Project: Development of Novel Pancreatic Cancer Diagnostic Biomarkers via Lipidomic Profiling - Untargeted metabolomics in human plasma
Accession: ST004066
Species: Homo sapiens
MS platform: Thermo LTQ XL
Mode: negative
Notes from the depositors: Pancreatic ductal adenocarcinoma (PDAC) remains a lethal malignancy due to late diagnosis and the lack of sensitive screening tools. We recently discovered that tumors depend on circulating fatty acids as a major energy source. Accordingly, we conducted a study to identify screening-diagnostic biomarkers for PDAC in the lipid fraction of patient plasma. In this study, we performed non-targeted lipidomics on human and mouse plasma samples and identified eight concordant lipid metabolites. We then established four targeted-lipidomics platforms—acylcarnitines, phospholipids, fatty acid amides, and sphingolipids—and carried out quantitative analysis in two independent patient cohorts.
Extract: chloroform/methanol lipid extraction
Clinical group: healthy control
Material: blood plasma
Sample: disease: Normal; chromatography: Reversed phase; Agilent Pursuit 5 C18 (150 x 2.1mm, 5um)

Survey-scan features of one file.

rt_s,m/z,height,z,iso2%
328,447.4,6.0e4,-,-
328,145.7,5.7e4,-,-
328,461.4,3.5e4,-,-
328,615.5,4.0e4,-,-
330,861.5,7.7e4,-,-
337,62.0,4.9e4,-,-
337,117.0,4.8e4,-,-
338,201.1,4.6e4,-,-
342,285.2,4.2e4,-,-
342,257.2,3.8e4,-,-
343,299.3,3.5e4,-,-
343,425.4,3.4e4,-,-
343,313.3,2.9e4,-,-
345,355.3,4.2e4,-,-
345,243.2,3.9e4,-,-
346,271.2,3.9e4,-,-
346,229.2,5.5e4,-,-
346,243.2,4.9e4,-,-
346,257.2,4.4e4,-,-
347,381.3,3.9e4,-,-
350,130.0,4.2e4,-,-
355,181.0,9.6e4,-,-
356,113.0,5.9e5,-,-
356,249.0,7.5e4,-,-
356,103.0,6.7e4,-,-
356,729.6,4.3e4,-,-
356,138.0,3.2e4,-,-
357,201.1,5.8e4,-,-
357,699.6,4.0e4,-,-
358,173.1,1.3e5,-,-
358,159.1,4.7e4,-,-
358,215.2,4.5e4,-,-
358,131.1,3.3e4,-,-
358,187.1,7.0e4,-,-
361,719.5,2.2e5,1,-
363,653.6,7.8e4,1,-
363,643.6,3.9e4,-,-
364,397.4,2.8e4,-,-
367,239.1,1.9e4,-,-
368,745.5,2.6e5,1,11
368,735.5,1.9e4,-,-
372,554.5,4.1e4,-,-
374,271.2,2.3e4,-,-
374,181.0,5.4e4,-,-
374,219.0,2.3e4,-,-
374,293.2,2.3e4,-,-
374,299.3,2.0e4,-,-
375,187.1,5.7e4,-,-
375,145.1,5.1e4,-,-
375,249.0,4.2e4,-,-
375,157.0,3.3e4,-,-
375,103.0,3.1e4,-,-
380,580.5,3.3e4,-,-
382,733.5,1.0e5,1,-
382,219.0,2.6e4,-,-
382,774.5,2.6e4,-,-
386,800.5,3.7e4,-,-
387,239.1,2.2e4,-,-
389,103.0,3.4e4,-,-
389,129.0,3.4e4,-,-
389,111.0,2.1e4,-,-
390,250.1,9.5e4,1,-
390,155.0,5.2e4,-,-
391,824.5,1.3e5,1,13
400,747.6,3.0e5,1,12
400,737.5,1.7e4,-,-
400,163.0,1.2e4,-,-
407,850.6,6.6e4,1,15
410,762.5,1.4e4,-,-
412,773.6,1.2e4,-,-
413,776.5,2.1e4,-,-
416,582.5,2.3e4,-,-
418,826.6,8.3e4,1,14
427,129.0,3.3e4,-,-
430,802.6,1.0e5,1,13
433,746.5,1.7e4,-,-
435,138.0,1.9e4,-,-
436,103.0,3.6e4,-,-
436,187.1,2.5e4,-,-
436,111.0,1.9e4,-,-
438,852.6,2.2e4,-,-
442,772.5,3.0e4,-,-
443,722.5,2.2e5,1,-
443,141.0,4.9e4,-,-
443,127.0,3.3e4,-,-
443,469.3,3.6e4,-,-
443,764.5,3.1e4,-,-
443,187.1,2.7e4,-,-
445,828.6,5.8e4,1,-
448,113.0,1.3e6,-,-
448,748.5,1.6e5,1,-
448,409.4,3.8e4,-,-
448,381.4,4.6e4,-,-
448,495.3,4.5e4,-,-
448,395.4,4.4e4,-,-
448,130.0,3.8e4,-,-
448,299.3,3.3e4,-,-
448,257.2,3.2e4,-,-
448,139.0,2.7e4,-,-
448,437.4,2.6e4,-,-
448,313.3,2.4e4,-,-
449,229.2,4.2e4,-,-
449,271.2,3.6e4,-,-
449,423.4,3.5e4,-,-
449,285.2,3.0e4,-,-
449,181.0,2.5e4,-,-
450,187.1,4.1e4,-,-
450,243.2,3.1e4,-,-
450,201.1,3.5e4,-,-
450,157.0,3.5e4,-,-
450,215.2,2.8e4,-,-
454,812.6,3.3e4,-,-
457,775.6,8.7e4,1,-
460,778.6,2.0e4,-,-
462,878.6,2.6e4,1,-
465,790.5,1.2e4,-,-
468,243.2,8.8e3,-,-
468,215.2,8.6e3,-,-
469,804.6,1.1e5,1,14
472,103.0,4.6e4,-,-
477,854.6,7.6e4,1,14
477,766.5,1.4e4,-,-
479,215.2,1.1e4,-,-
483,111.0,2.3e4,-,-
484,250.1,9.1e4,1,-
485,129.0,4.0e4,-,-
487,832.6,1.6e4,-,-
489,830.6,1.3e5,1,-
498,219.0,1.9e4,-,-
498,257.2,1.5e4,-,-
498,181.0,3.6e4,-,-
498,249.0,2.4e4,-,-
498,293.2,1.6e4,-,-
498,271.2,1.5e4,-,-
501,157.0,2.1e4,-,-
505,750.5,2.9e4,1,-
508,103.0,1.8e4,-,-
510,163.0,1.3e4,-,-
510,856.6,7.8e4,1,-
511,251.1,1.3e4,-,-
514,239.1,2.0e4,-,-
519,138.0,3.0e4,-,-
519,159.1,4.2e4,-,-
519,201.1,3.8e4,-,-
519,159.0,3.7e4,-,-
519,215.2,2.4e4,-,-
520,157.0,3.0e4,-,-
521,181.0,6.2e4,-,-
521,249.0,4.8e4,-,-
521,243.2,2.3e4,-,-
523,103.0,4.1e4,-,-
523,130.0,3.0e4,-,-
523,131.1,2.8e4,-,-
523,175.0,2.1e4,-,-
524,113.0,5.3e5,-,-
524,145.1,4.7e4,-,-
524,219.0,2.3e4,-,-
529,139.0,1.5e4,-,-
530,803.6,8.9e4,1,-
530,91.0,4.6e4,-,-
532,829.6,4.1e4,-,-
541,239.1,2.0e4,-,-
542,832.6,6.1e4,1,-
542,830.6,2.1e4,-,-
544,129.0,2.9e4,-,-
544,111.0,2.5e4,-,-
550,855.7,6.0e4,1,-
552,638.6,2.6e4,-,-
555,219.0,1.7e4,-,-
559,271.2,1.8e4,-,-
563,173.1,9.3e4,-,-
563,243.2,2.8e4,-,-
564,187.1,5.1e4,-,-
564,201.1,4.1e4,-,-
564,157.0,3.6e4,-,-
564,293.2,2.4e4,-,-
564,257.2,2.3e4,-,-
567,664.6,2.2e4,-,-
567,238.9,1.9e4,-,-
573,690.6,3.2e4,-,-
573,817.6,2.4e4,-,-
586,105.0,2.4e4,-,-
587,187.1,5.2e4,-,-
588,159.1,3.7e4,-,-
588,215.2,2.8e4,-,-
591,843.7,2.7e4,-,-
593,293.2,2.2e4,-,-
607,249.0,1.4e5,-,-
607,130.0,9.0e4,-,-
607,316.9,5.0e4,-,-
607,187.1,4.9e4,-,-
608,113.0,8.4e5,-,-
608,181.0,1.4e5,-,-
608,103.0,9.7e4,-,-
608,175.0,4.2e4,-,-
608,238.9,3.5e4,-,-
608,229.2,3.4e4,-,-
608,105.0,3.2e4,-,-
608,293.2,2.3e4,-,-
609,257.2,2.4e4,-,-
612,139.0,2.1e4,-,-
615,129.0,2.2e4,-,-
620,111.0,2.0e4,-,-
621,857.7,9.3e4,1,15
621,831.7,5.7e4,1,-
626,139.0,1.3e4,-,-
628,239.1,1.5e4,-,-
635,293.2,1.9e4,-,-
636,257.2,1.9e4,-,-
639,215.2,2.3e4,-,-
639,243.2,2.3e4,-,-
651,666.6,6.5e4,1,-
652,692.6,8.0e4,1,-
652,682.6,3.3e4,-,-
652,656.6,2.5e4,-,-
652,683.6,2.4e4,-,-
659,105.0,3.4e4,-,-
663,187.1,4.7e4,-,-
663,91.0,4.3e4,-,-
663,157.0,3.4e4,-,-
663,170.9,2.6e4,-,-
663,138.0,2.6e4,-,-
663,139.0,2.4e4,-,-
664,130.0,9.7e4,-,-
664,243.2,2.2e4,-,-
665,159.1,3.2e4,-,-
665,243.0,2.8e4,-,-
676,293.2,2.0e4,-,-
677,229.2,2.8e4,-,-
678,215.2,2.7e4,-,-
678,257.2,2.0e4,-,-
684,845.7,3.5e4,-,-
697,139.0,2.3e4,-,-
709,680.6,4.8e4,-,-
709,670.6,3.8e4,-,-
716,306.9,3.0e4,-,-
727,238.9,5.7e4,-,-
727,170.9,3.2e4,-,-
728,130.0,1.2e5,-,-
728,316.9,7.0e4,-,-
728,105.0,4.7e4,-,-
728,242.9,3.7e4,-,-
739,187.1,4.9e4,-,-
739,159.1,3.6e4,-,-
739,229.2,3.4e4,-,-
745,271.2,2.0e4,-,-
745,131.1,2.0e4,-,-
749,859.7,4.7e4,1,-
755,215.2,2.8e4,-,-
755,139.0,2.7e4,-,-
755,243.2,2.6e4,-,-
755,138.0,2.4e4,-,-
755,257.2,2.4e4,-,-
756,201.1,3.8e4,-,-
779,684.6,8.1e4,1,-
780,694.6,9.3e4,1,-
780,711.6,3.4e4,-,-
782,306.9,2.8e4,-,-
805,119.9,2.6e4,-,-
806,157.0,2.4e4,-,-
818,145.1,3.3e4,-,-
832,119.9,2.5e4,-,-
846,201.1,3.5e4,-,-
846,119.9,3.0e4,-,-
846,229.2,2.8e4,-,-
866,119.9,2.5e4,-,-
878,130.9,2.4e4,-,-
882,229.2,2.4e4,-,-
884,139.0,3.0e4,-,-
897,119.9,2.9e4,-,-
900,384.9,3.0e4,-,-
906,229.2,2.7e4,-,-
928,130.9,2.5e4,-,-
938,139.0,2.5e4,-,-
948,384.9,2.7e4,-,-
948,229.2,2.5e4,-,-
974,145.1,3.1e4,-,-
974,139.0,2.8e4,-,-
974,229.2,2.8e4,-,-
975,130.9,2.4e4,-,-
992,130.9,2.8e4,-,-
1002,145.1,3.1e4,-,-
1011,145.1,2.5e4,-,-
1018,139.0,4.3e4,-,-
1018,228.9,2.9e4,-,-
1022,62.0,5.7e4,-,-
1025,147.0,1.7e5,-,-
1026,119.9,9.6e4,-,-
1026,228.9,2.7e4,-,-
1042,238.9,1.3e5,-,-
1042,105.0,8.5e4,-,-
1042,170.9,6.5e4,-,-
1043,384.9,7.1e4,-,-
1044,249.0,3.7e5,-,-
1046,316.9,1.8e5,-,-
1046,362.9,9.1e4,-,-
1046,378.9,7.4e4,-,-
1046,295.0,1.5e5,-,-
1050,273.0,1.4e5,-,-
1051,159.0,6.5e5,1,16
1051,288.9,2.4e5,-,-
1052,227.0,3.1e5,-,-
1052,148.9,1.5e5,-,-
1052,304.9,1.4e5,-,-
1052,216.9,1.2e5,-,-
1052,191.9,8.9e4,-,-
1053,91.0,8.8e5,-,-
1053,232.9,1.5e5,-,-
1053,166.9,9.8e4,-,-
1063,91.0,5.4e5,-,-
1063,147.0,1.9e5,-,-
1063,119.9,1.3e5,-,-
1063,62.0,9.2e4,-,-
1063,344.0,7.5e4,-,-
1063,97.0,6.7e4,-,-
1074,205.0,6.6e4,-,-
1075,62.0,9.6e4,-,-
1078,91.0,6.5e5,-,-
1080,344.0,5.6e4,-,-
1083,91.0,9.3e5,-,-
1090,205.0,6.1e4,-,-
1101,205.0,5.5e4,-,-
1104,91.0,2.7e6,-,-
1104,62.0,1.4e5,-,-
1104,89.0,1.3e5,-,-
1110,173.1,5.9e4,-,-
1115,91.0,1.8e6,-,-
1115,89.0,9.0e4,-,-
1118,205.0,5.8e4,-,-
1122,91.0,6.8e5,-,-
1131,205.0,5.3e4,-,-
1134,89.0,9.4e4,-,-
1135,173.1,6.6e4,-,-
1138,205.0,7.3e4,-,-
1145,91.0,9.5e5,-,-
1149,62.0,7.5e4,-,-
1161,91.0,1.9e6,-,-
1174,147.0,7.3e4,-,-
1177,205.0,6.0e4,-,-
